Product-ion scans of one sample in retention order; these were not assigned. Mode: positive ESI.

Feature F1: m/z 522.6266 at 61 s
strong (>30%): 519.5801 504.7696 501.0525 490.2964 455.0157 454.9095 362.9207 270.9724 270.3132 226.9501

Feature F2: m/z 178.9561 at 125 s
strong (>30%): 101.0024
medium (5-30%): 164.9927 162.9734 147.0044 138.1362 137.0027 126.0082 108.9906 102.0051 97.9945

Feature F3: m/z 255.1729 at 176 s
strong (>30%): 253.1377 207.1760 194.0860 186.0759 181.0321 178.1336 177.1418 163.0760 157.1094 136.0300

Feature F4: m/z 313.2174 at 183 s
strong (>30%): 311.1837 282.0928 266.1337 265.1172 249.1451 237.1240 235.1273 234.1229 196.1264 195.0813

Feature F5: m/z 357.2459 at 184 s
strong (>30%): 355.2046 337.1666 323.1965 289.7811 279.1572 259.0977 241.1223 175.0719 153.1273 133.0988

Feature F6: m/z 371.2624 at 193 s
strong (>30%): 346.1485 340.1371 329.1868 291.1516 283.1370 221.1330 205.0314 161.1007 145.0978 111.0424

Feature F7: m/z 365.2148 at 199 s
strong (>30%): 207.0990
medium (5-30%): 331.1881 329.1689 319.1483 275.2016 261.1441 208.1008 205.0831 193.0840 135.0427

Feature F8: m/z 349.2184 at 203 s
strong (>30%): 347.1812 303.1612 263.1567 262.1534 247.1301 233.1153 207.1042 203.1076 187.0718 165.0902

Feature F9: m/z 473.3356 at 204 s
strong (>30%): 431.2609 425.0523 422.2305 309.1003 228.0774 219.0618 206.9713 185.0095 158.9967 125.0927

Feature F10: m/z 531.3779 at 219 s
strong (>30%): 497.3686 489.3029 470.2271 404.1874 372.2340 371.2097 245.0758 229.1423 140.0707 112.9928

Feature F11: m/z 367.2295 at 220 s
strong (>30%): 333.2033 279.1201 221.1128 207.0990
medium (5-30%): 365.2343 335.2115 334.2029 289.1778 208.1051 205.0890

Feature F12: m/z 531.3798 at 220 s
strong (>30%): 520.7757 489.3046 427.9657 349.2216 294.2333 236.1473 220.0713 189.0393 187.0746 176.0271

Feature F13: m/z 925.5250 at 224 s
strong (>30%): 923.0115 922.0093
medium (5-30%): 924.0073 923.5565 437.1923 265.1392
weak (<5%): 585.2875 413.1785 314.0844 301.0962

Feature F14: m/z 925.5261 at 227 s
strong (>30%): 923.0124 922.0095
medium (5-30%): 924.0116 790.0002 609.2908 473.2033
weak (<5%): 233.0354 157.1005 129.0604 111.0239

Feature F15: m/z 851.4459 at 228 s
strong (>30%): 438.1957 437.1920
medium (5-30%): 807.9963 664.4366 459.2373 439.2010 393.0638 338.0929 291.1916 147.0847

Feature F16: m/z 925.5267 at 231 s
strong (>30%): 923.0143 922.0101
medium (5-30%): 924.0111 790.9981 789.9794 677.9647 609.2899 565.9612
weak (<5%): 922.3492 787.4095

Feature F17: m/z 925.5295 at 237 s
strong (>30%): 922.0103
medium (5-30%): 924.0281 923.0110 789.9926 733.3754 663.3358 609.2874 579.2410 425.1761 385.1818

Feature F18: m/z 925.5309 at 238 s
strong (>30%): 923.0116 922.0087
medium (5-30%): 924.0228 891.4800 721.3391 609.2861 597.2986 479.2231 395.1688 385.1819

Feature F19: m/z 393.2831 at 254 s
strong (>30%): 391.2032 357.2036 345.1675 327.1592 287.1606 264.0938 209.0518 193.0830
medium (5-30%): 317.1721 245.1160

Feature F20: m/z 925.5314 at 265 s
strong (>30%): 923.0173 922.0057
medium (5-30%): 924.0067 923.4518 789.9949 733.4245 677.9711 609.2769 301.0905
weak (<5%): 383.1728

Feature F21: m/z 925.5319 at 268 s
strong (>30%): 923.0106 922.0096
medium (5-30%): 789.9899
weak (<5%): 924.0075 923.5533 791.0601 765.4021 439.2002 255.0902 247.9333

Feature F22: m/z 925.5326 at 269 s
strong (>30%): 923.0109 922.0095
medium (5-30%): 924.0190 791.0095 789.9984 677.9836 579.3102 305.1823 301.0853 289.1480

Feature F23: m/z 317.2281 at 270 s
strong (>30%): 315.2243 309.1123 299.1985 273.1861 227.1786 204.0151 118.0737 109.0612 107.0878 106.0832

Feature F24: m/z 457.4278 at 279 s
strong (>30%): 455.7887 422.2331 398.3220 380.1910 375.9198 364.1653 334.3123 264.2671 184.0356 158.0798

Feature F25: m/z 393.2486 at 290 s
strong (>30%): 235.1306
medium (5-30%): 289.1764 236.1337 205.0811
weak (<5%): 391.2075 359.2139 347.1835 305.1377 290.1772 237.1346

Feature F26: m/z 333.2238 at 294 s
strong (>30%): 287.1602 207.0983
medium (5-30%): 313.1752 275.1973 248.1304 247.1286 208.1046 206.1263 195.0964 133.0623

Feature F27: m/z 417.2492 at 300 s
strong (>30%): 245.1165 219.0991
medium (5-30%): 371.1795 313.1722 259.1325 247.1225 227.1057 220.1012 193.0801 178.0951

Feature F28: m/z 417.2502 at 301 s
strong (>30%): 371.1824 245.1150 219.0985
medium (5-30%): 313.1760 260.1329 259.1313 246.1201 220.1015 199.0712 179.0666

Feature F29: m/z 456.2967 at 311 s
strong (>30%): 407.6818 407.1998 382.0203 379.1594 374.6628 361.1298 348.7147 293.1034 287.2328 179.1154

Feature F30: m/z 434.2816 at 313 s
strong (>30%): 432.3672 388.1567 387.1532 373.2582 333.1523 301.1151 275.0995 221.1313 220.0734 163.0840

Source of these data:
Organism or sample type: Cyanobacteria
Acquired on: maXis
Preparation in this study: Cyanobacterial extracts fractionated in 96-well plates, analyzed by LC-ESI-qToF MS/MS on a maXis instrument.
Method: LC-ESI-qToF MS/MS, maXis
Dataset: Cyanobacteria
Repository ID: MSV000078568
